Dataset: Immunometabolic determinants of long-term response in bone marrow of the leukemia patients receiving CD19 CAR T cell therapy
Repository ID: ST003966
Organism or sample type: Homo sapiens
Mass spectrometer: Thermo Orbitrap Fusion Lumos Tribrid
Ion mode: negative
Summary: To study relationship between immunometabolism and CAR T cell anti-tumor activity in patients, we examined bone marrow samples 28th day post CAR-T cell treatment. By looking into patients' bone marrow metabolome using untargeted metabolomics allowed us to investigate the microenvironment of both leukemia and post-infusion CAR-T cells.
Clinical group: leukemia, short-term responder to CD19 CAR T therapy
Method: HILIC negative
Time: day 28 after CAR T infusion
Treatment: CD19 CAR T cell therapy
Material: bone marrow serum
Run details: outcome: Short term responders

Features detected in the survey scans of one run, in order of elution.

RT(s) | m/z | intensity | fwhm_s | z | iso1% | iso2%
77 | 479.4110 | 9.6e4 | 5 | - | - | -
78 | 285.1245 | 9.0e5 | 2 | - | - | -
78 | 503.4109 | 6.1e5 | 5 | 1 | 39 | -
78 | 477.3953 | 4.1e5 | 5 | 1 | 32 | -
78 | 213.1132 | 3.4e5 | 3 | - | - | -
78 | 515.4110 | 3.0e5 | 3 | - | - | -
78 | 285.2707 | 2.2e5 | 16 | - | - | -
78 | 239.0926 | 1.6e5 | 4 | - | - | -
78 | 453.3954 | 1.5e5 | 3 | - | - | -
78 | 191.0462 | 1.5e5 | 9 | - | - | -
78 | 431.1387 | 1.1e5 | 4 | - | - | -
78 | 215.0923 | 9.5e4 | 5 | - | - | -
78 | 257.2123 | 8.3e4 | 5 | - | - | -
78 | 218.9969 | 1.1e6 | 4 | - | - | -
78 | 501.3955 | 1.0e6 | 5 | 1 | 37 | -
78 | 555.4423 | 7.1e5 | 5 | 1 | 39 | -
78 | 451.3795 | 6.9e5 | 4 | 1 | 24 | -
78 | 529.4267 | 6.5e5 | 4 | 1 | 39 | -
78 | 605.2394 | 2.4e5 | 2 | - | - | -
78 | 527.4110 | 1.7e5 | 4 | - | - | -
78 | 584.4176 | 1.2e5 | 6 | - | - | -
79 | 549.4530 | 9.3e5 | 5 | 1 | 39 | -
79 | 475.3794 | 9.0e5 | 5 | 1 | 28 | -
79 | 451.3434 | 6.0e5 | 7 | - | - | -
79 | 658.4910 | 4.4e5 | 6 | - | - | -
79 | 199.0071 | 4.3e5 | 5 | - | - | -
79 | 459.3485 | 4.1e5 | 4 | 1 | 37 | -
79 | 437.3639 | 3.4e5 | 5 | - | - | -
79 | 409.3328 | 2.4e5 | 8 | - | - | -
79 | 638.4650 | 1.7e5 | 2 | - | - | -
79 | 463.3799 | 1.7e5 | 5 | - | - | -
79 | 636.4494 | 1.6e5 | 6 | - | - | -
79 | 213.0438 | 8.3e4 | 4 | - | - | -
79 | 423.3485 | 9.6e5 | 4 | 1 | 28 | -
79 | 435.3484 | 8.2e5 | 4 | 1 | 32 | -
79 | 499.3798 | 5.5e5 | 4 | 1 | 35 | -
79 | 547.4372 | 5.1e5 | 6 | 1 | 39 | -
79 | 571.4374 | 4.5e5 | 4 | 1 | 31 | -
79 | 551.4682 | 4.1e5 | 6 | 1 | 43 | -
79 | 327.2905 | 3.6e5 | 3 | - | - | -
79 | 182.9886 | 3.6e5 | 74 | - | - | -
79 | 397.3326 | 1.8e5 | 6 | - | - | -
79 | 510.3439 | 1.6e5 | 5 | - | - | -
79 | 158.9118 | 1.5e5 | 28 | - | - | -
79 | 121.0444 | 1.2e5 | 16 | - | - | -
80 | 419.3172 | 1.0e6 | 5 | 1 | 36 | -
80 | 545.4216 | 7.3e5 | 4 | 1 | 40 | -
80 | 579.4995 | 7.3e5 | 4 | 1 | 42 | -
80 | 461.3641 | 5.1e5 | 3 | 1 | 33 | -
80 | 405.3013 | 4.5e5 | 7 | 1 | 34 | -
80 | 471.3482 | 4.4e5 | 4 | - | - | -
80 | 440.3468 | 3.5e5 | 9 | - | - | -
80 | 178.2961 | 3.4e5 | 4 | - | - | -
80 | 395.3168 | 3.0e5 | 5 | - | - | -
80 | 407.3171 | 3.0e5 | 6 | - | - | -
80 | 569.4783 | 2.7e5 | 4 | - | - | -
80 | 469.3536 | 2.3e5 | 3 | - | - | -
80 | 122.9757 | 2.3e5 | 6 | - | - | -
80 | 207.0121 | 1.9e5 | 4 | - | - | -
80 | 581.5138 | 1.7e5 | 2 | - | - | -
80 | 479.3745 | 1.7e5 | 6 | - | - | -
80 | 330.0324 | 1.6e5 | 5 | - | - | -
80 | 481.3901 | 1.4e5 | 4 | - | - | -
80 | 98.9491 | 9.8e4 | 8 | - | - | -
80 | 151.9482 | 9.1e4 | 9 | - | - | -
81 | 417.3015 | 9.7e5 | 3 | 1 | 26 | -
81 | 567.4634 | 8.4e5 | 7 | 1 | 30 | -
81 | 413.2008 | 8.3e5 | 4 | 1 | 23 | -
81 | 515.3744 | 6.9e5 | 5 | 1 | 35 | -
81 | 110.9758 | 5.8e5 | 5 | - | - | -
81 | 134.0611 | 5.6e5 | 3 | - | - | -
81 | 408.0487 | 5.1e5 | 4 | - | - | -
81 | 93.0094 | 4.8e5 | 12 | - | - | -
81 | 291.1999 | 4.8e5 | 13 | 1 | 19 | -
81 | 523.4366 | 4.0e5 | 8 | - | - | -
81 | 403.3584 | 4.0e5 | 3 | - | - | -
81 | 305.2156 | 3.7e5 | 13 | - | - | -
81 | 249.0075 | 3.0e5 | 9 | - | - | -
81 | 73.5151 | 2.6e5 | 3 | - | - | -
81 | 477.3587 | 1.9e5 | 6 | - | - | -
81 | 248.9733 | 1.7e5 | 35 | - | - | -
81 | 452.3468 | 1.7e5 | 6 | - | - | -
81 | 73.5139 | 1.6e5 | 4 | - | - | -
81 | 652.1152 | 1.4e5 | 2 | - | - | -
81 | 413.3280 | 1.4e5 | 2 | - | - | -
81 | 79.9573 | 1.3e5 | 14 | - | - | -
81 | 543.4059 | 1.3e5 | 3 | - | - | -
81 | 347.2958 | 1.2e5 | 8 | - | - | -
81 | 263.0229 | 1.0e5 | 7 | - | - | -
81 | 513.3592 | 8.3e4 | 5 | - | - | -
81 | 433.3328 | 1.0e6 | 5 | 1 | 27 | -
81 | 393.3013 | 6.0e5 | 5 | 1 | 29 | -
81 | 453.3590 | 5.6e5 | 5 | 1 | 31 | -
81 | 425.3278 | 3.0e5 | 7 | - | - | -
81 | 453.2321 | 2.0e5 | 6 | - | - | -
81 | 475.3429 | 1.9e5 | 2 | - | - | -
81 | 508.3280 | 1.6e5 | 5 | - | - | -
81 | 401.3432 | 9.0e4 | 4 | - | - | -
81 | 144.0504 | 8.9e4 | 10 | - | - | -
82 | 435.3120 | 7.4e5 | 6 | 1 | 32 | -
82 | 565.4478 | 6.1e5 | 6 | 1 | 36 | -
82 | 449.3277 | 3.8e5 | 6 | 1 | 34 | -
82 | 530.3700 | 2.6e5 | 5 | - | - | -
82 | 285.2437 | 2.5e5 | 3 | - | - | -
82 | 397.1691 | 1.9e5 | 6 | - | - | -
82 | 554.3703 | 1.8e5 | 5 | - | - | -
82 | 141.0921 | 1.5e5 | 3 | - | - | -
82 | 373.2749 | 1.5e5 | 3 | - | - | -
82 | 206.1550 | 1.2e5 | 70 | - | - | -
82 | 454.2816 | 1.2e5 | 3 | - | - | -
82 | 429.3014 | 8.3e5 | 4 | 1 | 30 | -
82 | 461.3278 | 7.9e5 | 7 | 1 | 32 | -
82 | 656.4754 | 5.8e5 | 5 | 1 | 36 | -
82 | 220.1469 | 5.0e5 | 6 | - | - | -
82 | 479.3382 | 3.9e5 | 17 | - | - | -
82 | 589.4480 | 3.8e5 | 7 | 1 | 43 | -
82 | 277.1836 | 3.5e5 | 15 | - | - | -
82 | 526.3391 | 3.1e5 | 4 | - | - | -
82 | 654.4599 | 2.8e5 | 3 | - | - | -
82 | 487.3430 | 2.4e5 | 7 | - | - | -
82 | 531.3704 | 2.3e5 | 7 | - | - | -
82 | 227.9973 | 2.1e5 | 9 | - | - | -
82 | 423.3119 | 1.8e5 | 6 | - | - | -
82 | 563.4320 | 1.7e5 | 6 | - | - | -
82 | 500.3233 | 1.6e5 | 3 | - | - | -
82 | 369.3013 | 1.5e5 | 8 | - | - | -
82 | 524.4408 | 1.5e5 | 6 | - | - | -
82 | 447.3122 | 1.2e5 | 10 | - | - | -
82 | 587.4329 | 9.0e4 | 5 | - | - | -
83 | 356.1716 | 9.9e5 | 4 | 1 | 21 | -
83 | 207.0662 | 9.4e5 | 3 | - | - | -
83 | 518.3936 | 7.6e5 | 7 | - | - | -
83 | 513.4157 | 3.7e5 | 4 | - | - | -
83 | 321.2437 | 3.0e5 | 3 | - | - | -
83 | 580.3869 | 2.7e5 | 3 | - | - | -
83 | 528.3544 | 2.6e5 | 5 | 1 | 46 | -
83 | 582.4022 | 2.2e5 | 3 | - | - | -
83 | 411.3120 | 1.9e5 | 7 | - | - | -
83 | 574.3968 | 1.8e5 | 3 | - | - | -
83 | 459.3118 | 1.6e5 | 6 | - | - | -
83 | 245.0671 | 1.5e5 | 5 | - | - | -
83 | 415.2856 | 1.4e5 | 4 | - | - | -
83 | 407.1691 | 1.4e5 | 3 | - | - | -
83 | 659.4944 | 1.2e5 | 6 | - | - | -
83 | 362.2374 | 1.2e5 | 2 | - | - | -
83 | 137.0244 | 8.3e5 | 3 | - | - | -
83 | 509.3849 | 8.0e5 | 5 | 1 | 39 | -
83 | 341.2698 | 7.3e5 | 3 | 1 | 20 | -
83 | 367.2856 | 1.9e5 | 4 | - | - | -
83 | 160.9374 | 1.8e5 | 23 | - | - | -
83 | 429.1955 | 1.5e5 | 5 | - | - | -
83 | 611.4894 | 1.4e5 | 4 | - | - | -
84 | 600.4127 | 5.3e5 | 3 | 1 | 38 | -
84 | 293.2122 | 3.1e5 | 4 | - | - | -
84 | 327.2543 | 2.6e5 | 5 | - | - | -
84 | 469.3899 | 2.1e5 | 4 | - | - | -
84 | 319.2305 | 2.0e5 | 13 | - | - | -
84 | 207.1390 | 1.7e5 | 37 | - | - | -
84 | 197.1183 | 1.3e5 | 4 | - | - | -
84 | 257.2122 | 9.3e4 | 7 | - | - | -
85 | 339.2541 | 1.0e6 | 4 | 1 | 22 | -
85 | 337.2386 | 9.5e5 | 3 | 1 | 20 | -
85 | 209.0818 | 7.3e5 | 2 | - | - | -
85 | 269.2122 | 7.0e5 | 3 | - | - | -
85 | 253.1445 | 6.8e5 | 5 | 1 | 21 | -
85 | 353.2699 | 6.5e5 | 4 | 1 | 28 | -
85 | 277.1445 | 6.2e5 | 3 | - | - | -
85 | 325.2385 | 6.1e5 | 4 | - | - | -
85 | 507.3693 | 5.3e5 | 5 | 1 | 36 | -
85 | 363.2542 | 5.2e5 | 5 | 1 | 26 | -
85 | 295.2279 | 4.8e5 | 3 | - | - | -
85 | 533.3851 | 4.5e5 | 7 | 1 | 35 | -
85 | 379.2855 | 3.8e5 | 3 | - | - | -
85 | 209.1546 | 3.7e5 | 3 | - | - | -
85 | 409.2963 | 3.4e5 | 7 | - | - | -
85 | 239.0854 | 3.2e5 | 4 | - | - | -
85 | 602.4280 | 2.7e5 | 8 | - | - | -
85 | 237.1088 | 2.4e5 | 5 | - | - | -
85 | 299.2228 | 2.1e5 | 9 | - | - | -
85 | 93.0346 | 2.1e5 | 4 | - | - | -
85 | 609.4744 | 2.0e5 | 6 | - | - | -
85 | 202.0874 | 2.0e5 | 2 | - | - | -
85 | 433.2964 | 2.0e5 | 9 | - | - | -
85 | 403.2858 | 1.8e5 | 6 | - | - | -
85 | 559.3990 | 1.6e5 | 3 | - | - | -
85 | 607.4589 | 1.5e5 | 9 | - | - | -
85 | 399.1849 | 1.5e5 | 8 | - | - | -
85 | 455.2479 | 1.4e5 | 3 | - | - | -
85 | 503.3387 | 1.3e5 | 5 | - | - | -
85 | 553.4113 | 1.2e5 | 12 | - | - | -
85 | 379.2496 | 1.2e5 | 4 | - | - | -
85 | 169.0407 | 1.1e5 | 47 | - | - | -
85 | 166.9937 | 1.0e5 | 24 | - | - | -
85 | 483.3695 | 1.0e6 | 4 | 1 | 28 | -
85 | 182.0459 | 9.0e5 | 3 | - | - | -
85 | 441.3589 | 8.5e5 | 3 | 1 | 29 | -
85 | 485.3850 | 6.8e5 | 3 | 1 | 30 | -
85 | 267.1966 | 6.1e5 | 2 | - | - | -
85 | 377.2698 | 5.5e5 | 4 | 1 | 27 | -
85 | 323.2229 | 5.0e5 | 4 | - | - | -
